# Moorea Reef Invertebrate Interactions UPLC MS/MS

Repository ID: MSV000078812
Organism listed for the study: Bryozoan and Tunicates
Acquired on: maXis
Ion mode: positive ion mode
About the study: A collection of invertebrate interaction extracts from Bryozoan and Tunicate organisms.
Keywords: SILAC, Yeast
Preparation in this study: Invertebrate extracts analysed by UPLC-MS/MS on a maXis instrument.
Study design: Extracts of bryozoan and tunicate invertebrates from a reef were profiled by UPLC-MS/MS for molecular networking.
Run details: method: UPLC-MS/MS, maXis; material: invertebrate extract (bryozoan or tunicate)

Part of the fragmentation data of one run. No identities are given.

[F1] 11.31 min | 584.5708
107.0858 (238), 158.9625 (416), 243.1319 (251), 283.2651 (939), 298.3099 (264), 310.2202 (320), 311.2946 (918), 312.2993 (1000), 566.5428 (437), 582.5872 (424)

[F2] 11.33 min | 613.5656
221.1105 (536), 226.9602 (856), 283.2556 (629), 284.2624 (485), 286.2635 (567), 313.3202 (485), 495.2575 (495), 515.4033 (526), 545.3572 (578), 611.5376 (1000)

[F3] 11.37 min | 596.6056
123.0826 (213), 158.9613 (265), 226.9479 (595), 311.2900 (348), 312.1841 (239), 312.3252 (1000), 313.3301 (456), 338.3363 (282), 420.8704 (217), 505.3377 (200)

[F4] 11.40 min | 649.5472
243.9385 (1000), 244.9274 (595), 266.9379 (608), 278.1805 (649), 342.2990 (783), 419.3628 (608), 489.4104 (621), 504.8783 (608), 612.3970 (595), 647.5887 (595)

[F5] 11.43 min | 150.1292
106.0632 (311), 118.0753 (353), 120.0829 (412), 121.0722 (437), 123.0849 (437), 132.0836 (529), 133.0744 (622), 134.0993 (454), 135.1015 (1000), 136.1013 (496)

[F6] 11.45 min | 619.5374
95.0847 (686), 110.0594 (686), 137.1344 (643), 158.9604 (1000), 174.9485 (786), 313.2857 (771), 362.2538 (629), 429.3596 (786), 584.3787 (729), 617.5718 (700)

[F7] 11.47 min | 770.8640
226.9485 (1000), 294.9351 (115), 362.9245 (411), 363.9238 (105), 430.9099 (451), 431.9680 (85), 441.2570 (103), 709.5344 (85), 767.4828 (235), 768.4775 (101)

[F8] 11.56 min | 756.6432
226.9507 (198), 236.2332 (208), 264.2669 (261), 367.3179 (198), 558.5543 (249), 576.5720 (193), 619.5284 (1000), 620.5277 (363), 621.5315 (228), 738.6176 (193)

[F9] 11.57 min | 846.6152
273.1709 (244), 315.1154 (244), 362.9256 (574), 420.9733 (284), 425.1789 (269), 778.6097 (1000), 779.6147 (533), 808.0845 (249), 842.6046 (254), 844.6456 (457)

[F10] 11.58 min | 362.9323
90.9778 (259), 158.9629 (1000), 226.9521 (399), 227.9595 (123), 228.9606 (111), 307.1902 (126), 321.1286 (126), 361.2057 (165), 361.2122 (128), 361.2721 (202)

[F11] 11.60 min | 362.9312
90.8742 (134), 91.0556 (153), 158.9641 (1000), 179.1087 (114), 182.9731 (151), 226.9493 (224), 293.1761 (134), 300.2060 (128), 361.1676 (134), 361.1950 (233)

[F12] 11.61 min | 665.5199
109.1039 (376), 158.9643 (548), 226.9511 (490), 283.2615 (605), 311.2907 (427), 430.9256 (439), 662.6027 (637), 663.5428 (592), 663.6074 (458), 665.5118 (1000)

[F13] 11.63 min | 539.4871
135.0115 (689), 224.2388 (656), 226.9483 (754), 284.2842 (1000), 285.2878 (721), 368.8249 (689), 500.3210 (689), 506.5382 (820), 537.3220 (951), 537.5635 (705)

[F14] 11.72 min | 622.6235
217.9340 (211), 226.9496 (346), 294.3214 (189), 311.2933 (1000), 312.3001 (374), 338.3408 (702), 339.3460 (244), 588.3045 (204), 619.5249 (233), 620.5552 (640)

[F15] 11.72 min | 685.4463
123.1160 (611), 184.2289 (600), 216.9222 (678), 325.2689 (1000), 355.0687 (878), 359.0303 (889), 429.0889 (967), 619.5217 (755), 621.5540 (722), 683.6021 (611)

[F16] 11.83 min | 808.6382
184.0717 (281), 226.9567 (214), 262.0766 (173), 362.9242 (224), 430.9298 (159), 438.2839 (169), 618.6253 (159), 742.4260 (163), 806.5555 (193), 808.6300 (1000)

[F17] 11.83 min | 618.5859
142.9409 (256), 311.2957 (925), 312.2967 (417), 312.3265 (402), 338.3407 (1000), 498.2998 (307), 533.2983 (276), 615.5680 (412), 616.5031 (352), 618.5822 (583)

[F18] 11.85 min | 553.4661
111.1200 (359), 130.1567 (299), 152.0388 (287), 226.9471 (431), 252.2813 (323), 269.3091 (371), 298.9289 (258), 302.3153 (323), 551.3592 (263), 553.4599 (1000)

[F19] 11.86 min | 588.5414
158.9633 (49), 163.1101 (54), 179.0770 (53), 200.0002 (46), 331.2695 (59), 399.6668 (50), 415.4220 (62), 585.4618 (56), 586.3435 (62), 588.5328 (1000)

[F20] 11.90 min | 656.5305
226.9503 (166), 332.2218 (100), 333.2159 (89), 342.3102 (110), 368.1991 (91), 541.2133 (100), 588.5337 (1000), 589.5360 (291), 590.5327 (208), 654.5875 (117)

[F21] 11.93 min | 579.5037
242.9238 (618), 281.2438 (551), 292.8079 (494), 359.9179 (618), 363.1703 (506), 497.9299 (685), 576.5369 (1000), 577.3823 (528), 577.4370 (528), 577.5014 (573)

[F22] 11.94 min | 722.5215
159.1159 (145), 226.9551 (164), 279.2683 (143), 359.2571 (1000), 360.2629 (274), 364.2641 (390), 581.4957 (147), 588.5307 (226), 656.5585 (149), 685.4380 (175)

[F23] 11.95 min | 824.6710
97.1006 (342), 226.9487 (316), 256.2644 (305), 257.2280 (474), 362.9468 (295), 455.2070 (253), 627.6002 (253), 644.5828 (337), 706.6108 (295), 824.6591 (1000)

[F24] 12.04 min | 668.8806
227.0055 (1000), 239.1912 (441), 311.3773 (381), 363.0152 (508), 431.0312 (441), 481.4252 (398), 525.9512 (381), 604.7047 (407), 665.7769 (568), 666.8149 (517)

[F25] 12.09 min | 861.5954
207.2217 (485), 227.0699 (980), 228.0721 (722), 336.3310 (536), 363.1174 (1000), 431.1438 (536), 724.8761 (515), 793.0406 (732), 858.5921 (650), 859.0516 (546)

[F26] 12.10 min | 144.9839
104.0092 (791), 105.8501 (371), 106.0084 (428), 122.0262 (676), 123.0278 (314), 124.0295 (810), 132.0291 (914), 132.1340 (419), 134.0297 (1000), 143.1509 (295)

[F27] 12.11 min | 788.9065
124.1491 (692), 159.0409 (590), 227.0718 (1000), 363.1165 (936), 422.1161 (731), 431.1250 (602), 448.1504 (628), 623.8418 (731), 786.9274 (821), 787.0076 (628)

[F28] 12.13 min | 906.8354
137.1401 (199), 204.1441 (231), 227.0090 (886), 228.0129 (217), 363.0168 (598), 431.0265 (1000), 499.0396 (413), 567.0334 (388), 635.0550 (260), 775.0403 (217)

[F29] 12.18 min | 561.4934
211.0311 (260), 226.9522 (330), 237.1404 (231), 318.1774 (295), 426.1194 (225), 426.2343 (272), 559.4227 (237), 559.4612 (341), 559.5105 (237), 561.4855 (1000)

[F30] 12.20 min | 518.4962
135.0740 (345), 149.0590 (324), 226.9513 (1000), 252.0979 (309), 293.2985 (353), 313.2045 (338), 419.2650 (302), 451.2820 (496), 457.3954 (331), 516.2392 (317)

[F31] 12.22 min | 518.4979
90.9778 (174), 107.0898 (159), 107.9622 (185), 135.0579 (185), 158.9636 (252), 217.0833 (185), 226.9509 (274), 379.1952 (156), 451.2527 (159), 518.4908 (1000)

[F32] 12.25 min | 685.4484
153.1246 (340), 251.2365 (600), 325.2746 (340), 389.3318 (340), 547.5100 (360), 549.4901 (387), 620.5572 (520), 683.5423 (507), 683.6023 (1000), 683.6558 (407)

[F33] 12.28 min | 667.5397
158.9629 (291), 226.9542 (1000), 283.2586 (396), 294.9354 (326), 311.2912 (283), 362.9222 (413), 602.5443 (257), 664.5817 (474), 665.5953 (265), 667.5363 (400)

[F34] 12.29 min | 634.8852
102.1247 (49), 158.9633 (140), 159.9857 (49), 179.1835 (59), 226.2213 (49), 226.9506 (1000), 294.9371 (113), 311.2848 (59), 362.9273 (78), 632.5599 (66)

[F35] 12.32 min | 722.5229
105.0724 (263), 149.0548 (207), 158.9651 (323), 244.9253 (235), 270.2116 (243), 359.2605 (1000), 360.2520 (287), 362.9289 (287), 364.2654 (207), 685.4341 (769)

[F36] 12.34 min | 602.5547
90.9779 (108), 139.9510 (119), 158.9662 (119), 195.0998 (128), 226.9471 (356), 243.9408 (144), 287.2403 (101), 346.6854 (128), 513.4604 (108), 602.5488 (1000)

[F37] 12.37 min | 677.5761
158.9660 (115), 226.9451 (194), 271.0123 (108), 315.1791 (113), 367.2758 (115), 367.3046 (172), 395.3211 (147), 397.3437 (162), 606.2407 (108), 677.5665 (1000)

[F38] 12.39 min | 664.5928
126.0622 (220), 158.9669 (246), 226.9523 (461), 333.7286 (216), 430.9161 (224), 510.8499 (233), 661.5620 (276), 661.7682 (246), 662.6063 (539), 664.5854 (1000)

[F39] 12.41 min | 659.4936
135.0395 (62), 226.9511 (65), 366.9066 (65), 369.0394 (69), 590.5528 (163), 591.4951 (1000), 592.4993 (328), 656.6216 (60), 656.9358 (68), 657.5398 (71)

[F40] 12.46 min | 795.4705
158.9629 (898), 165.0460 (109), 178.0136 (106), 207.9991 (102), 226.9499 (1000), 250.2444 (109), 255.1831 (139), 256.2550 (104), 507.2450 (95), 653.5239 (132)

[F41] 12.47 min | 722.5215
82.9325 (276), 107.1021 (271), 158.9629 (295), 280.2676 (224), 294.9357 (224), 359.2638 (624), 441.2235 (267), 591.4941 (1000), 685.4387 (252), 686.4443 (238)

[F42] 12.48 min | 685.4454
207.1339 (250), 223.0997 (225), 319.2138 (220), 325.2697 (331), 327.2319 (254), 429.1006 (220), 617.5130 (441), 618.5040 (242), 683.5632 (483), 685.4367 (1000)

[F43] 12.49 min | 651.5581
226.9475 (488), 297.1673 (256), 308.2508 (222), 312.2130 (251), 356.3654 (222), 361.2480 (291), 366.2972 (325), 368.3365 (236), 599.4283 (212), 651.5493 (1000)

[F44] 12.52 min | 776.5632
146.9903 (585), 147.1109 (532), 158.9623 (1000), 362.9251 (607), 430.9117 (841), 432.9786 (649), 570.8762 (734), 734.4862 (766), 773.5867 (841), 774.7061 (1000)

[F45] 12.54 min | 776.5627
132.9969 (446), 171.0793 (400), 189.1201 (385), 226.9503 (492), 228.9572 (708), 385.2732 (1000), 644.5257 (385), 719.8746 (369), 731.4971 (592), 774.5308 (900)

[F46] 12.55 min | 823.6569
158.9615 (215), 307.1436 (194), 430.9273 (240), 484.2130 (266), 604.5891 (219), 685.4786 (215), 759.5711 (1000), 760.5865 (186), 820.5107 (236), 823.6476 (249)

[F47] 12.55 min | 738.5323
226.9485 (421), 253.0676 (231), 362.9229 (231), 365.3143 (178), 423.3175 (178), 430.9140 (170), 602.5475 (1000), 603.5544 (298), 670.5831 (374), 735.4734 (216)

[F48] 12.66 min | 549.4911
135.0003 (524), 162.1843 (524), 162.9400 (400), 190.9796 (400), 195.0581 (400), 243.1412 (400), 281.0012 (400), 343.1355 (419), 528.4453 (438), 549.4942 (1000)

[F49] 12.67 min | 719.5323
165.0875 (352), 226.9461 (436), 359.2592 (624), 364.2617 (376), 446.8878 (661), 447.9014 (533), 447.9308 (479), 651.5342 (1000), 652.5345 (733), 653.5424 (479)

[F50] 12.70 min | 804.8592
122.0963 (473), 226.9479 (1000), 362.9234 (929), 363.2885 (473), 430.9128 (473), 498.9278 (455), 550.4559 (571), 634.9047 (688), 802.5272 (706), 802.7112 (616)

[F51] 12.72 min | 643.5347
158.9681 (340), 226.9516 (765), 242.9300 (320), 311.3173 (333), 330.3139 (327), 640.5311 (359), 640.6235 (1000), 641.5478 (392), 641.6194 (588), 643.5272 (987)

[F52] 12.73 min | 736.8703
137.1205 (277), 226.9509 (1000), 362.9244 (440), 365.3041 (271), 430.9171 (500), 456.3710 (301), 570.8624 (277), 634.8616 (325), 634.9008 (277), 734.6376 (295)

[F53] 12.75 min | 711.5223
130.0366 (309), 226.9504 (431), 304.2240 (255), 639.5483 (330), 640.5265 (277), 641.5391 (255), 643.5255 (1000), 644.5312 (309), 667.5177 (255), 686.1276 (319)

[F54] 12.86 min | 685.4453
129.0204 (201), 219.1401 (196), 235.0960 (192), 437.2483 (233), 513.4383 (237), 617.5086 (365), 681.6420 (228), 682.5908 (352), 683.5884 (279), 685.4377 (1000)

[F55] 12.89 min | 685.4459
158.9659 (568), 178.1281 (463), 226.9548 (537), 325.2712 (684), 362.9251 (463), 397.3402 (474), 485.3190 (484), 488.8923 (495), 620.5910 (474), 682.5885 (1000)

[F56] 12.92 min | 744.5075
226.9524 (742), 270.9732 (1000), 329.1442 (517), 333.2489 (562), 362.9226 (876), 566.8817 (517), 603.5672 (596), 678.5999 (865), 709.3986 (540), 742.6860 (629)

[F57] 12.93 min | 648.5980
158.9661 (195), 163.1104 (187), 226.9506 (653), 226.9781 (160), 243.9580 (195), 335.2350 (202), 349.2124 (191), 611.9070 (160), 612.9456 (160), 648.5886 (1000)

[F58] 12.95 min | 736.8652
226.9502 (1000), 362.9238 (575), 371.2669 (262), 373.0741 (210), 427.0930 (206), 430.9137 (657), 566.8854 (301), 601.5126 (219), 717.4558 (215), 734.5881 (549)

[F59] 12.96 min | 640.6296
106.9583 (485), 226.9528 (864), 228.9544 (776), 301.2101 (786), 303.1497 (475), 312.3271 (641), 339.3329 (456), 346.3114 (505), 507.3717 (505), 640.6231 (1000)

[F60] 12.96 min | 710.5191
142.1597 (377), 158.9654 (355), 226.9502 (1000), 226.9848 (435), 379.3236 (406), 430.9357 (341), 639.5374 (507), 640.5380 (812), 668.4711 (587), 695.6639 (355)

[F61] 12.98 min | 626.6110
121.0961 (187), 158.9605 (269), 216.9233 (424), 226.9525 (1000), 284.3045 (198), 318.2960 (180), 599.8906 (201), 608.5897 (286), 609.6064 (194), 623.6157 (314)

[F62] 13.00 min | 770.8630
164.0049 (54), 226.9499 (1000), 228.9600 (52), 230.1654 (48), 294.9398 (105), 362.9244 (581), 364.9295 (52), 430.9109 (385), 431.9247 (113), 498.9023 (69)

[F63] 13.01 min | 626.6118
158.9623 (436), 189.1637 (461), 226.9471 (1000), 282.2686 (479), 308.9629 (504), 340.3105 (367), 608.5960 (590), 610.5942 (530), 624.7328 (393), 626.6129 (709)

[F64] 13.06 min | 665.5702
158.9611 (394), 158.9801 (290), 226.9490 (1000), 270.9786 (238), 343.3218 (275), 362.9241 (591), 398.1317 (264), 409.3092 (280), 430.9070 (528), 665.5632 (549)

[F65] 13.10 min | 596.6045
158.9627 (244), 186.9572 (216), 226.9487 (1000), 264.2709 (314), 311.2850 (191), 312.3177 (276), 313.3205 (184), 362.9282 (477), 420.9198 (240), 430.9174 (314)

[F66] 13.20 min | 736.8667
158.9623 (351), 226.9497 (1000), 294.9341 (213), 362.9267 (552), 430.9097 (411), 498.8950 (320), 566.8854 (480), 702.8605 (304), 734.5068 (207), 734.5933 (288)

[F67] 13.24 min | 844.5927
158.9679 (364), 184.0715 (721), 226.9502 (1000), 288.9153 (760), 418.8786 (331), 425.1956 (383), 557.7550 (318), 661.5232 (357), 662.5162 (428), 844.5854 (610)

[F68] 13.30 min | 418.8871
86.9520 (394), 115.0345 (423), 200.0052 (387), 233.1109 (345), 235.0340 (345), 258.0408 (338), 310.8573 (352), 339.2228 (359), 341.1745 (1000), 348.7723 (437)

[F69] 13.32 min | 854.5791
158.9630 (235), 171.1132 (175), 184.0734 (1000), 185.0811 (240), 196.0673 (212), 306.1414 (240), 591.2214 (217), 628.5275 (175), 673.8655 (180), 805.4908 (194)

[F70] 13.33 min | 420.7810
214.9229 (624), 288.9174 (581), 300.9136 (688), 327.8494 (656), 331.2184 (688), 341.1727 (774), 349.8692 (753), 367.1917 (1000), 397.8628 (634), 403.2646 (667)

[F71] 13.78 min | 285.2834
161.9561 (500), 198.9268 (750), 201.9454 (478), 206.8848 (587), 216.9415 (1000), 222.8204 (522), 225.9338 (500), 234.9507 (565), 244.9336 (728), 269.9147 (630)
